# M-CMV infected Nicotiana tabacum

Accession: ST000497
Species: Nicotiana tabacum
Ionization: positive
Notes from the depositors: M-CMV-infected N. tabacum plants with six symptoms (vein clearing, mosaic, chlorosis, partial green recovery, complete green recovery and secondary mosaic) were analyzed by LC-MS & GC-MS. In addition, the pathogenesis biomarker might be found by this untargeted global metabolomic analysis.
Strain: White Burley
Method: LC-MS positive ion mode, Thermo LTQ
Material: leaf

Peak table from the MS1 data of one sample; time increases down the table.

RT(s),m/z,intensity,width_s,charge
273,729.5,9.4e3,2,1
273,221.2,9.3e3,11,-
273,728.4,9.2e3,4,-
273,420.3,5.1e4,2,1
273,379.4,2.3e4,2,-
274,823.4,3.1e4,2,1
274,286.3,1.4e4,4,-
274,536.3,1.0e4,8,-
274,884.3,9.8e3,7,-
274,970.7,1.6e4,4,-
274,522.3,1.3e4,4,-
274,521.2,9.5e3,5,-
274,543.3,1.1e4,3,-
274,928.8,9.6e3,2,-
275,377.4,2.1e4,2,-
275,290.3,1.7e4,2,-
275,249.2,1.2e4,6,-
275,378.5,1.1e4,3,-
275,274.2,1.0e4,3,-
275,568.3,1.0e4,4,-
275,501.5,8.9e3,9,-
275,214.2,3.6e4,2,1
275,86.3,2.6e4,6,-
275,236.2,1.9e4,2,-
275,669.6,1.4e4,3,1
275,525.5,1.2e4,3,-
275,648.1,1.1e4,3,-
275,665.9,1.0e4,5,-
276,708.2,1.3e4,3,-
276,162.1,1.1e4,10,-
276,365.3,3.3e4,2,-
276,272.1,2.9e4,2,-
276,253.2,2.4e4,2,-
276,762.6,1.2e4,2,1
276,815.5,9.2e3,2,1
277,254.2,2.8e4,2,-
277,803.5,2.3e4,2,-
277,442.3,2.1e4,2,-
277,240.2,1.8e4,3,-
277,255.3,1.6e4,6,-
277,849.7,1.3e4,2,1
277,462.3,1.2e4,13,-
277,438.6,1.2e4,2,-
277,433.2,5.2e4,3,-
277,134.1,2.2e4,3,-
277,450.2,1.3e4,2,-
277,432.2,1.1e4,4,-
277,440.2,2.4e4,2,-
277,340.1,2.0e4,1,-
277,461.4,1.3e4,4,-
278,230.2,3.1e4,2,-
278,296.2,1.6e4,6,-
278,282.3,1.2e4,6,-
278,299.2,1.1e4,3,-
278,350.4,9.7e3,6,-
278,473.3,4.9e4,3,-
278,216.2,3.4e4,2,-
278,761.4,3.3e4,4,-
278,224.2,2.8e4,4,-
278,520.2,2.3e4,3,-
278,371.3,1.9e4,4,-
278,795.0,1.7e4,3,-
278,386.3,1.7e4,2,-
278,518.3,1.4e4,2,-
278,735.2,1.3e4,7,-
278,298.3,1.1e4,23,-
278,238.2,1.0e4,3,-
279,388.2,5.3e4,2,-
279,391.2,4.4e4,3,1
279,395.3,3.3e4,2,1
279,327.3,2.8e4,2,-
279,794.3,2.3e4,4,-
279,365.4,2.3e4,2,-
279,372.3,2.2e4,2,-
279,326.3,1.6e4,3,-
279,393.3,1.4e4,3,-
279,278.5,2.9e4,4,-
279,373.4,1.9e4,3,-
279,325.3,1.6e4,3,-
279,821.3,1.2e4,2,-
279,726.3,1.0e4,3,-
280,261.2,1.3e4,3,-
280,359.2,1.3e4,3,-
280,525.5,3.0e4,3,1
280,256.2,2.4e4,2,-
280,538.2,9.3e3,3,-
280,269.3,5.0e4,2,-
280,337.4,4.3e4,2,-
280,330.4,4.1e4,2,-
280,431.3,2.5e4,2,-
280,734.1,2.1e4,7,-
280,270.3,2.1e4,3,-
280,335.3,2.0e4,3,-
280,358.3,1.6e4,2,-
280,257.2,1.6e4,4,-
280,284.4,1.5e4,6,-
280,879.4,1.0e4,2,-
280,831.4,9.6e3,3,-
281,313.4,3.3e4,3,-
281,527.6,2.7e4,3,-
281,793.9,2.4e4,4,-
281,267.3,1.7e4,3,-
281,322.4,1.3e4,3,-
281,329.3,1.3e4,3,-
281,124.0,2.9e4,18,-
281,469.3,1.8e4,3,-
281,729.7,1.7e4,4,1
281,724.4,1.2e4,3,-
281,403.3,9.7e3,4,-
282,363.4,5.3e4,2,1
282,466.2,5.0e4,2,1
282,471.4,3.5e4,2,1
282,436.3,2.5e4,5,-
282,645.5,1.9e4,4,-
282,695.6,1.5e4,3,-
282,722.4,1.2e4,4,1
282,667.6,1.1e4,2,-
282,690.3,9.5e3,3,-
282,465.4,1.4e4,4,-
283,235.2,4.0e4,3,-
283,389.4,3.0e4,2,-
283,479.5,2.5e4,2,-
283,411.4,1.4e4,4,1
283,734.9,1.1e4,5,-
283,877.6,1.0e4,5,1
283,539.3,8.8e3,9,-
283,236.1,1.9e4,5,-
283,669.7,1.6e4,3,1
283,297.2,1.1e4,29,-
283,886.8,9.7e3,7,-
284,223.1,4.3e4,2,-
284,727.7,1.5e4,4,-
284,177.1,1.0e4,9,-
284,249.2,1.0e4,18,-
284,234.1,4.9e4,3,-
284,339.3,4.4e4,2,-
284,365.4,4.3e4,2,1
284,343.2,2.6e4,2,-
284,338.3,2.2e4,3,-
284,239.2,2.2e4,8,-
284,129.1,2.1e4,19,-
284,340.3,2.0e4,2,-
284,80.2,1.1e4,8,-
284,437.2,1.1e4,3,-
284,368.4,1.0e4,9,-
284,689.5,8.9e3,6,-
285,189.1,1.4e4,12,-
285,688.5,1.2e4,2,-
285,840.1,9.8e3,5,-
285,300.3,2.6e4,2,-
285,587.4,1.7e4,2,-
285,794.4,1.3e4,6,-
285,883.2,1.8e4,4,-
285,588.3,1.7e4,3,-
285,325.1,1.6e4,1,-
285,824.3,1.0e4,3,-
286,216.1,4.6e4,2,-
286,527.5,4.0e4,3,1
286,820.4,3.6e4,3,-
286,822.4,3.3e4,4,-
286,849.5,2.4e4,2,-
286,221.2,2.1e4,3,-
286,867.2,1.7e4,3,-
286,831.7,1.7e4,2,-
286,92.3,1.7e4,3,-
286,826.7,1.7e4,2,-
286,869.4,1.4e4,2,-
286,825.4,1.3e4,3,-
286,817.3,1.0e4,3,-
286,518.2,9.9e3,9,-
286,931.3,8.8e3,3,-
286,821.1,3.5e4,2,-
286,215.3,2.3e4,4,-
286,846.6,1.7e4,1,-
286,222.2,1.1e4,6,-
287,479.4,4.0e4,2,1
287,474.4,1.7e4,4,-
287,985.4,1.1e4,6,-
287,567.5,1.1e4,3,-
287,447.3,1.0e4,6,-
287,296.4,1.0e4,10,-
287,793.8,8.9e3,3,-
287,263.3,2.0e4,2,-
287,345.4,2.0e4,2,-
287,218.1,1.7e4,7,-
287,362.5,1.7e4,5,-
287,980.9,1.4e4,3,-
287,566.4,1.1e4,5,-
287,376.3,9.9e3,10,-
288,706.3,1.2e4,4,1
288,912.7,1.1e4,6,-
288,975.4,8.9e3,3,-
288,214.3,5.2e4,2,-
288,427.4,3.9e4,3,-
288,422.3,3.8e4,3,-
288,927.8,1.2e4,3,-
288,887.1,1.1e4,2,-
288,86.4,4.3e4,6,-
288,686.3,1.3e4,8,-
288,874.7,1.1e4,3,-
288,729.6,9.8e3,2,-
289,361.4,3.6e4,4,-
289,880.4,2.4e4,3,1
289,989.4,1.7e4,2,-
289,881.9,1.6e4,3,-
289,883.0,1.6e4,2,-
289,917.3,1.2e4,4,-
289,850.4,1.0e4,3,-
289,529.6,1.0e4,4,-
289,385.4,2.8e4,2,-
289,723.5,2.6e4,2,-
289,656.8,2.4e4,1,-
289,321.2,2.3e4,2,-
289,926.9,2.3e4,5,-
289,695.3,2.3e4,3,1
289,275.4,2.1e4,2,-
289,307.3,1.8e4,3,-
289,404.3,1.6e4,3,-
289,712.7,1.5e4,2,-
289,713.5,1.5e4,2,-
289,956.2,1.4e4,3,-
289,367.3,1.3e4,3,-
289,570.1,1.2e4,4,1
289,714.6,1.2e4,5,-
289,435.4,1.0e4,4,-
289,847.6,9.1e3,3,1
290,310.4,5.2e4,2,-
290,373.4,4.4e4,2,-
290,220.2,2.5e4,3,-
290,711.5,1.9e4,3,-
290,688.6,1.7e4,2,1
290,926.2,1.6e4,3,-
290,414.3,1.6e4,4,-
290,594.5,1.5e4,6,-
290,383.3,1.3e4,3,-
290,409.3,1.3e4,4,-
290,696.0,1.3e4,3,-
290,454.1,1.2e4,2,-
290,419.4,1.0e4,7,1
290,718.6,9.5e3,3,-
290,579.0,8.8e3,9,-
290,315.4,2.2e4,2,-
290,863.0,1.8e4,3,-
290,365.4,1.5e4,4,-
290,874.1,1.5e4,3,-
290,241.2,1.5e4,4,-
290,859.8,1.5e4,3,-
290,892.8,1.1e4,2,-
290,459.4,9.9e3,6,-
290,700.4,9.2e3,2,-
291,505.5,3.3e4,2,1
291,500.2,2.0e4,1,-
291,507.5,2.0e4,4,-
291,504.5,1.7e4,2,-
291,595.3,1.1e4,3,1
291,501.4,1.1e4,9,-
291,240.2,4.4e4,2,-
291,268.2,3.8e4,2,-
291,267.2,3.3e4,2,-
291,273.2,1.9e4,2,-
291,430.3,1.3e4,1,-
291,456.4,1.2e4,5,-
291,993.4,1.0e4,3,-
291,461.4,2.3e4,2,1
291,691.6,1.9e4,7,1
291,838.1,1.4e4,5,-
291,510.3,1.1e4,5,-
291,445.3,1.1e4,3,-
291,675.6,9.6e3,3,-
291,439.4,9.5e3,7,-
291,819.4,9.4e3,4,-
292,588.3,2.2e4,2,-
292,593.6,1.8e4,7,-
292,401.5,9.9e3,3,-
292,465.4,9.4e3,8,-
292,113.0,9.3e3,36,-
292,815.9,9.3e3,5,-
292,864.8,8.8e3,5,-
292,908.3,1.2e4,5,-
293,363.4,5.1e4,3,1
293,450.3,3.9e4,3,-
293,358.2,2.2e4,2,-
293,306.3,1.8e4,5,-
293,454.5,1.2e4,2,-
293,610.4,1.0e4,10,-
293,455.4,2.7e4,3,-
293,509.4,1.5e4,6,-
293,521.5,1.3e4,2,-
293,880.9,9.4e3,4,-
293,723.8,1.9e4,3,-
293,349.4,1.8e4,3,-
293,476.4,9.3e3,17,-
294,331.3,3.4e4,2,-
294,353.4,2.6e4,2,-
294,332.3,2.1e4,2,-
294,581.6,1.6e4,3,-
294,687.7,9.7e3,6,-
294,731.7,1.5e4,8,-
294,579.4,9.2e3,4,-
294,576.3,8.9e3,6,-
295,377.4,5.5e4,3,1
295,547.4,1.5e4,2,1
295,667.5,1.2e4,4,-
295,882.1,1.1e4,6,-
295,519.0,8.8e3,3,-
296,340.2,4.0e4,2,-
296,223.1,3.5e4,2,-
296,542.3,2.4e4,2,1
296,339.5,2.3e4,2,-
296,261.2,1.1e4,2,-
296,666.7,1.1e4,6,-
296,811.3,9.5e3,3,-
296,880.3,1.4e4,7,-
296,620.4,1.2e4,3,-
296,537.2,1.0e4,11,-
296,372.2,5.4e4,4,-
296,373.3,2.4e4,3,-
296,386.2,1.7e4,4,-
296,620.1,1.4e4,3,-
296,761.5,1.4e4,4,-
296,418.4,1.4e4,2,-
297,97.8,5.1e4,175,-
297,313.3,4.4e4,3,1
297,529.5,3.9e4,4,1
297,387.3,3.8e4,3,-
297,319.3,2.7e4,5,-
297,524.3,2.2e4,2,-
297,762.1,2.0e4,4,-
297,777.7,1.6e4,2,-
297,642.7,1.5e4,2,-
297,453.3,1.2e4,3,-
297,443.3,1.2e4,4,-
297,423.4,1.1e4,2,-
297,141.0,1.1e4,5,-
297,727.2,9.6e3,4,-
297,859.8,8.8e3,3,-
297,375.4,3.7e4,2,-
297,295.3,3.4e4,2,-
297,450.3,2.9e4,3,-
297,684.0,2.2e4,2,1
297,312.6,1.6e4,2,-
297,607.5,1.5e4,3,-
297,451.3,1.4e4,2,-
297,773.8,1.3e4,2,-
297,462.2,1.2e4,9,-
297,416.3,1.2e4,4,-
297,780.1,1.1e4,2,-
297,452.4,9.0e3,3,-
297,715.6,9.0e3,3,-
297,417.4,8.9e3,11,-
298,739.5,3.7e4,3,1
298,602.5,3.2e4,5,-
298,247.3,2.8e4,2,-
298,763.4,2.4e4,4,-
298,449.4,2.0e4,2,-
298,554.5,1.9e4,2,-
298,764.3,1.9e4,4,1
298,593.6,1.7e4,3,-
298,536.3,1.7e4,5,-
298,735.0,1.6e4,2,1
298,729.2,1.6e4,3,-
298,194.2,1.5e4,30,-
298,384.4,1.3e4,5,-
298,760.7,1.2e4,3,-
298,263.3,1.2e4,4,-
298,885.7,1.1e4,4,-
298,162.1,1.1e4,13,-
298,610.9,1.1e4,8,-
298,192.3,1.0e4,5,-
298,402.3,1.0e4,6,-
298,732.9,9.6e3,8,-
298,475.5,9.6e3,4,-
298,668.9,9.3e3,4,-
298,734.2,5.1e4,2,1
298,277.4,2.2e4,2,-
298,588.3,2.1e4,3,1
298,351.3,1.7e4,5,-
298,653.5,1.6e4,2,-
298,471.4,1.5e4,2,1
298,555.4,1.5e4,2,-
298,370.3,1.4e4,4,-
298,864.7,1.3e4,3,-
298,648.5,1.1e4,3,-
298,396.3,8.9e3,4,-
298,563.3,8.9e3,4,-
298,692.6,8.9e3,3,-
298,919.9,3.0e4,2,1
298,547.5,2.2e4,2,1
298,368.2,2.0e4,3,-
298,219.2,1.2e4,16,-
298,364.5,1.1e4,4,-
298,390.5,1.1e4,3,-
298,657.4,1.0e4,3,-
299,617.6,3.9e4,4,1
299,887.8,3.7e4,3,1
299,525.5,2.5e4,5,1
299,242.3,1.5e4,3,-
299,484.7,1.3e4,2,-
299,584.6,1.3e4,3,-
299,585.6,1.1e4,5,-
